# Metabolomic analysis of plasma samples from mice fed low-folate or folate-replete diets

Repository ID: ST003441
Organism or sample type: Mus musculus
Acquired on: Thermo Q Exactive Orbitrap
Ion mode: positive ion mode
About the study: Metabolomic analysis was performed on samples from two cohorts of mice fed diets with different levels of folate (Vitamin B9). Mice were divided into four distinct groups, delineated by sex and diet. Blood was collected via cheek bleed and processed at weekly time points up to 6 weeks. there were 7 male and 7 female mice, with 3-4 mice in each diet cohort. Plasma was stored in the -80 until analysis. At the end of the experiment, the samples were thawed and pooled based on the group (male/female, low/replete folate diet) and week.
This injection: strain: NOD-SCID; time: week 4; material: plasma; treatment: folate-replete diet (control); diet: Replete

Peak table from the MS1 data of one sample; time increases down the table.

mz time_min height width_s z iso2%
153.113 0.12 2.5e5 7 - -
103.087 0.32 5.8e5 5 - -
151.098 0.32 3.6e5 7 - -
128.118 0.32 2.9e5 7 - -
123.080 0.34 1.7e5 6 - -
101.060 0.36 9.2e5 17 - -
101.060 0.62 8.3e5 23 - -
103.087 0.67 5.6e5 7 - -
128.082 0.67 2.4e5 7 - -
167.093 0.67 8.7e4 28 - -
119.082 0.67 7.3e4 13 - -
151.098 0.69 3.9e5 6 - -
111.092 0.69 2.8e5 9 - -
87.092 0.69 2.6e5 9 - -
172.072 0.69 1.9e5 6 - -
138.103 0.69 1.4e5 6 - -
178.109 0.69 1.3e5 11 - -
155.093 0.69 8.1e4 12 - -
103.087 0.83 3.1e5 7 - -
151.098 0.83 2.8e5 6 - -
212.012 0.89 1.3e5 45 - -
104.071 0.91 6.4e5 41 - -
212.078 0.95 7.6e4 36 - -
101.060 0.97 9.3e5 21 - -
151.098 0.97 2.9e5 5 - -
111.092 0.97 2.7e5 9 - -
153.114 0.99 2.5e5 6 - -
212.176 0.99 1.2e5 45 - -
111.092 1.09 3.9e5 6 - -
136.087 1.09 2.6e5 9 - -
128.118 1.09 2.1e5 11 - -
103.087 1.13 5.0e5 6 - -
139.098 1.13 1.1e5 13 - -
212.013 1.15 1.2e5 32 - -
103.955 1.17 2.3e5 92 - -
103.087 1.23 3.3e5 5 - -
151.098 1.23 2.8e5 5 - -
111.092 1.23 2.6e5 5 - -
235.913 1.29 2.9e5 86 - -
103.087 1.35 4.0e5 5 - -
151.098 1.35 2.8e5 5 - -
172.072 1.35 1.8e5 5 - -
119.082 1.35 7.7e4 12 - -
233.915 1.44 3.4e5 73 - -
121.966 1.44 1.8e5 89 - -
212.176 1.44 1.4e5 27 - -
179.126 1.48 8.6e4 16 - -
145.986 1.50 2.3e5 85 - -
111.092 1.50 1.5e5 4 - -
876.557 1.52 9.3e5 8 1 -
625.518 1.52 5.0e5 7 - -
575.504 1.52 3.9e5 6 - -
337.273 1.52 3.3e5 10 - -
98.373 1.52 3.0e5 6 - -
576.501 1.52 2.8e5 9 - -
98.984 1.52 1.3e5 5 - -
92.732 1.53 6.6e5 7 - -
859.530 1.53 5.5e5 7 1 -
676.301 1.53 3.2e5 6 - -
100.265 1.53 3.1e5 6 - -
634.540 1.53 3.1e5 12 - -
737.520 1.53 3.0e5 8 - -
98.372 1.53 2.0e5 6 - -
98.485 1.53 1.9e5 5 - -
643.468 1.55 6.1e5 6 2 -
672.488 1.55 5.8e5 12 2 -
585.426 1.55 3.9e5 8 - -
760.053 1.55 3.8e5 7 - -
601.519 1.55 3.4e5 7 - -
89.393 1.55 2.2e5 5 - -
768.551 1.57 9.0e5 28 - -
92.508 1.57 8.7e5 15 - -
766.536 1.57 8.2e5 10 1 -
878.567 1.57 7.7e5 12 - -
731.539 1.57 7.1e5 20 - -
740.522 1.57 6.4e5 15 - -
684.201 1.57 5.7e5 16 - -
658.291 1.57 4.3e5 6 - -
779.540 1.57 4.2e5 9 - -
654.332 1.57 4.0e5 7 - -
429.372 1.57 4.0e5 16 - -
92.284 1.57 3.9e5 10 - -
646.255 1.57 3.5e5 9 - -
880.582 1.57 2.6e5 7 - -
92.283 1.57 1.9e5 7 - -
792.551 1.59 1.0e6 7 - -
520.395 1.59 1.0e6 9 2 -
828.552 1.59 9.4e5 10 1 -
790.573 1.59 9.1e5 9 - -
723.539 1.59 8.8e5 6 2 -
701.510 1.59 8.7e5 7 2 -
793.591 1.59 7.9e5 15 - -
86.727 1.59 7.6e5 10 - -
84.060 1.59 6.9e5 12 - -
92.620 1.59 5.5e5 16 - -
767.575 1.59 4.8e5 16 - -
614.446 1.59 4.6e5 7 - -
790.537 1.59 3.9e5 8 - -
201.641 1.59 3.6e5 13 - -
226.180 1.59 3.2e5 9 - -
491.374 1.59 3.0e5 7 - -
81.394 1.59 2.4e5 9 - -
759.499 1.61 9.7e5 10 - -
752.560 1.61 8.4e5 7 2 -
92.844 1.61 7.3e5 12 - -
758.475 1.61 7.3e5 14 - -
748.525 1.61 6.0e5 14 1 -
371.101 1.61 4.5e5 8 - -
92.619 1.61 2.3e5 10 - -
754.536 1.63 9.8e5 20 1 -
89.953 1.63 9.8e5 16 - -
764.520 1.63 8.3e5 14 1 -
759.113 1.63 5.7e5 11 - -
90.290 1.63 5.7e5 6 - -
84.731 1.63 4.1e5 10 - -
244.191 1.63 3.2e5 10 - -
89.394 1.63 3.1e5 7 - -
87.061 1.65 9.8e5 17 - -
87.397 1.65 8.5e5 5 - -
430.380 1.65 7.4e5 13 1 -
862.628 1.65 7.4e5 21 - -
742.574 1.65 7.4e5 13 - -
778.536 1.65 6.8e5 13 - -
189.641 1.65 5.9e5 22 - -
775.599 1.65 3.5e5 10 - -
399.250 1.65 3.2e5 7 - -
297.082 1.65 3.0e5 7 - -
189.892 1.65 2.7e5 11 - -
766.572 1.67 9.5e5 21 - -
312.326 1.67 8.8e5 16 - -
90.064 1.67 7.9e5 21 - -
92.844 1.67 7.8e5 8 - -
794.566 1.67 6.5e5 15 - -
859.600 1.67 5.0e5 16 - -
791.576 1.67 4.8e5 10 - -
741.524 1.67 4.0e5 12 - -
195.641 1.67 3.2e5 12 - -
822.596 1.69 5.5e5 12 - -
758.005 1.69 5.3e5 11 - -
387.193 1.69 3.7e5 9 - -
90.401 1.69 3.2e5 15 - -
92.956 1.69 2.9e5 7 - -
90.289 1.69 2.6e5 13 - -
327.008 1.71 9.0e5 14 - -
392.254 1.71 8.2e5 11 - -
745.557 1.71 7.7e5 15 - -
90.290 1.71 7.0e5 21 - -
117.070 1.71 6.8e5 9 - -
346.168 1.71 6.3e5 9 - -
87.622 1.71 6.1e5 17 - -
223.064 1.71 6.0e5 15 - -
84.060 1.71 5.3e5 13 - -
245.226 1.71 4.1e5 18 - -
774.595 1.73 9.3e5 28 - -
744.588 1.73 8.9e5 16 - -
818.604 1.73 7.6e5 16 - -
563.551 1.73 6.9e5 14 - -
561.535 1.73 6.7e5 7 - -
287.237 1.73 6.1e5 10 - -
305.247 1.73 4.9e5 9 - -
84.731 1.73 3.8e5 22 - -
205.086 1.73 3.6e5 6 - -
311.313 1.73 3.2e5 10 - -
315.174 1.75 9.7e5 14 - -
184.070 1.75 8.6e5 15 - -
329.005 1.75 8.6e5 14 - -
303.231 1.75 7.2e5 11 - -
281.247 1.75 6.5e5 7 - -
689.557 1.75 5.0e5 10 - -
578.418 1.75 4.7e5 13 - -
84.506 1.75 4.4e5 36 - -
421.317 1.75 3.9e5 8 - -
311.179 1.75 3.3e5 8 - -
278.248 1.76 7.1e5 14 - -
796.617 1.76 6.0e5 28 - -
297.242 1.76 5.8e5 14 - -
415.211 1.76 5.3e5 7 - -
299.258 1.76 4.8e5 16 - -
98.984 1.78 6.0e5 22 - -
277.216 1.78 5.1e5 6 - -
824.614 1.78 5.0e5 15 - -
705.580 1.78 4.2e5 11 - -
131.091 1.78 4.2e5 13 - -
795.572 1.78 4.0e5 17 - -
736.576 1.78 3.8e5 10 - -
166.026 1.78 3.2e5 26 - -
580.433 1.80 5.1e5 18 - -
296.258 1.80 3.9e5 14 - -
479.296 1.82 1.0e6 18 - -
189.148 1.82 8.3e5 8 - -
253.143 1.82 8.0e5 13 - -
746.604 1.82 7.7e5 18 - -
544.384 1.82 7.0e5 8 - -
87.622 1.82 4.9e5 23 - -
536.372 1.84 8.2e5 17 - -
104.105 1.84 7.6e5 23 - -
101.096 1.84 7.6e5 9 - -
265.180 1.84 5.9e5 9 - -
92.844 1.84 5.9e5 9 - -
506.360 1.86 9.6e5 20 - -
504.346 1.86 9.3e5 10 - -
527.297 1.86 9.1e5 23 - -
813.680 1.86 6.7e5 87 - -
166.063 1.86 5.4e5 38 - -
221.153 1.86 4.6e5 18 - -
140.011 1.86 4.1e5 23 - -
524.686 1.86 3.7e5 10 - -
86.096 1.86 3.1e5 11 - -
496.630 1.88 1.0e6 22 - -
508.376 1.88 8.4e5 24 - -
520.651 1.88 8.4e5 18 - -
80.049 1.88 7.6e5 10 - -
566.322 1.88 7.5e5 28 - -
130.084 1.88 6.5e5 24 - -
97.101 1.88 6.4e5 8 - -
71.072 1.88 5.7e5 20 - -
282.271 1.88 5.7e5 13 - -
86.095 1.88 5.1e5 16 - -
223.169 1.88 5.0e5 14 - -
87.044 1.88 3.5e5 7 - -
478.329 1.90 1.0e6 17 - -
480.344 1.90 5.9e5 21 - -
427.361 1.90 5.7e5 13 - -
130.587 1.90 3.3e5 21 - -
520.288 1.92 8.6e5 22 - -
524.330 1.92 7.7e5 11 - -
520.022 1.92 6.8e5 29 - -
123.080 1.92 6.7e5 21 - -
522.036 1.92 2.9e5 13 - -
255.159 1.94 9.1e5 9 - -
398.326 1.94 8.9e5 16 - -
254.211 1.94 8.9e5 7 - -
480.309 1.94 8.6e5 22 - -
193.159 1.94 3.6e5 10 - -
71.073 1.94 3.5e5 9 - -
496.042 1.96 9.6e5 21 1 -
272.222 1.96 8.0e5 9 - -
401.345 1.96 7.1e5 21 - -
104.107 1.96 6.6e5 24 - -
113.060 1.96 5.0e5 7 - -
993.675 1.96 4.9e5 14 - -
258.110 1.96 4.8e5 10 - -
175.148 1.96 2.7e5 13 - -
124.083 1.97 8.1e5 23 - -
540.366 1.97 7.6e5 20 - -
476.305 1.97 5.8e5 7 - -
372.310 1.99 1.0e6 18 - -
115.075 1.99 2.9e5 10 - -
424.342 2.01 1.0e6 21 - -
368.279 2.01 8.8e5 14 - -
396.310 2.01 3.4e5 7 - -
289.216 2.01 3.4e5 13 - -
432.280 2.03 8.8e5 8 - -
758.639 2.03 8.1e5 6 - -
89.842 2.03 4.3e5 15 - -
109.101 2.03 3.6e5 16 - -
216.196 2.05 7.6e5 14 - -
181.159 2.05 6.4e5 7 - -
202.144 2.05 3.6e5 5 - -
905.592 2.05 3.6e5 7 - -
243.206 2.05 3.0e5 7 - -
323.206 2.07 5.6e5 10 - -
87.287 2.07 4.8e5 12 - -
213.148 2.07 4.7e5 5 - -
124.112 2.09 3.6e5 8 - -
163.148 2.11 8.7e5 7 - -
158.118 2.11 6.8e5 12 - -
344.279 2.11 6.0e5 15 - -
299.139 2.11 5.4e5 12 - -
342.264 2.11 5.4e5 7 - -
207.124 2.11 3.5e5 8 - -
167.107 2.11 2.8e5 14 - -
277.181 2.13 7.7e5 6 - -
327.201 2.13 7.3e5 7 - -
107.070 2.13 7.1e5 10 - -
478.330 2.13 5.3e5 13 - -
86.060 2.13 4.5e5 13 - -
584.261 2.13 3.3e5 10 - -
161.098 2.13 3.0e5 7 - -
221.154 2.13 2.4e5 14 - -
84.620 2.15 6.0e5 9 - -
343.295 2.15 4.7e5 14 - -
211.144 2.15 3.3e5 9 - -
316.248 2.17 9.8e5 9 - -
593.334 2.17 8.0e5 12 - -
384.274 2.17 4.0e5 9 - -
812.669 2.17 3.1e5 5 - -
214.180 2.17 2.2e5 8 - -
360.274 2.17 1.9e5 9 - -
168.066 2.19 8.5e5 10 - -
231.170 2.19 7.0e5 8 - -
223.169 2.19 6.5e5 9 - -
382.272 2.19 6.5e5 7 - -
202.107 2.19 6.3e5 5 - -
290.233 2.19 5.9e5 6 - -
214.144 2.19 5.6e5 5 - -
240.159 2.19 5.4e5 5 - -
378.240 2.19 5.1e5 6 - -
426.321 2.19 5.0e5 5 - -
106.086 2.19 4.8e5 8 - -
601.266 2.19 4.5e5 6 - -
180.102 2.19 3.6e5 9 - -
264.269 2.19 3.4e5 7 - -
125.096 2.19 3.1e5 9 - -
102.090 2.19 3.0e5 7 - -
177.112 2.21 9.5e5 10 - -
200.092 2.21 8.5e5 12 - -
172.097 2.21 7.1e5 28 - -
189.114 2.21 6.3e5 13 - -
91.971 2.21 6.1e5 14 - -
92.046 2.21 5.2e5 16 - -
158.081 2.21 5.1e5 8 - -
84.044 2.21 5.0e5 9 - -
274.183 2.21 4.9e5 5 - -
128.107 2.21 4.0e5 26 - -
785.648 2.21 4.0e5 16 - -
185.128 2.21 3.5e5 8 - -
746.604 2.21 3.5e5 22 - -
92.639 2.21 3.4e5 9 - -
887.562 2.21 3.0e5 27 - -
92.044 2.21 2.8e5 13 - -
92.007 2.21 2.5e5 19 - -
287.233 2.21 2.5e5 6 - -
862.628 2.21 2.5e5 16 - -
911.978 2.21 2.3e5 14 - -
176.092 2.22 7.9e5 13 - -
90.177 2.22 4.6e5 40 - -
758.624 2.22 3.9e5 34 - -
92.083 2.22 3.5e5 15 - -
90.290 2.22 2.5e5 5 - -
91.970 2.22 2.2e5 14 - -
162.091 2.22 2.1e5 27 - -
92.008 2.24 7.3e5 16 - -
87.063 2.24 5.7e5 37 - -
621.564 2.24 4.0e5 5 - -
186.113 2.24 3.6e5 8 - -
770.567 2.24 2.6e5 13 - -
92.676 2.24 2.1e5 7 - -
90.401 2.24 1.3e5 25 - -
412.209 2.26 9.6e5 15 - -
184.170 2.26 6.3e5 15 - -
240.084 2.26 3.8e5 25 - -
933.458 2.26 2.3e5 21 2 -
184.060 2.26 1.9e5 15 - -
836.411 2.28 3.9e5 14 - -
194.085 2.28 3.8e5 9 - -
598.317 2.28 2.3e5 13 - -
208.191 2.28 1.5e5 27 - -
120.081 2.30 6.3e5 28 - -
212.149 2.30 5.2e5 13 - -
816.639 2.30 2.7e5 16 - -
707.427 2.30 1.8e5 6 - -
213.113 2.30 1.8e5 32 - -
747.607 2.30 1.4e5 21 - -
828.549 2.32 3.1e5 69 1 -
195.113 2.32 3.0e5 8 - -
332.331 2.32 1.8e5 42 - -
92.676 2.32 1.2e5 5 - -
176.128 2.34 5.3e5 16 - -
212.084 2.34 3.0e5 7 - -
92.639 2.34 2.1e5 11 - -
747.572 2.34 1.7e5 16 - -
212.176 2.34 1.6e5 47 - -
175.090 2.34 1.5e5 34 - -
105.954 2.34 1.2e5 12 - -
208.097 2.36 5.2e5 23 - -
248.170 2.36 3.8e5 20 - -
329.005 2.36 3.2e5 49 - -
212.106 2.36 3.1e5 33 - -
271.238 2.36 2.3e5 14 - -
836.744 2.36 1.8e5 12 - -
166.053 2.36 1.6e5 9 - -
112.076 2.36 1.4e5 22 - -
818.604 2.36 1.3e5 33 - -
876.557 2.36 1.3e5 21 - -
316.212 2.36 1.1e5 8 - -
106.065 2.38 4.5e5 8 - -
124.043 2.38 3.3e5 11 - -
775.602 2.38 1.3e5 21 - -
758.016 2.38 1.2e5 25 - -
838.555 2.38 1.2e5 5 - -
251.150 2.40 7.4e5 18 - -
166.086 2.40 5.6e5 20 - -
279.134 2.40 3.9e5 37 - -
87.286 2.40 2.7e5 6 - -
824.614 2.40 2.1e5 13 - -
804.403 2.40 1.9e5 14 - -
736.575 2.40 1.7e5 8 - -
92.676 2.40 1.6e5 44 - -
840.642 2.40 1.5e5 22 - -
211.169 2.40 1.2e5 6 - -
199.169 2.40 1.2e5 12 - -
92.844 2.40 1.2e5 5 - -
169.086 2.40 1.1e5 12 - -
842.736 2.42 2.7e5 8 - -
836.545 2.42 2.2e5 124 - -
769.591 2.42 2.1e5 25 - -
171.076 2.42 1.6e5 15 - -
156.102 2.42 1.6e5 29 - -
153.091 2.42 1.5e5 13 - -
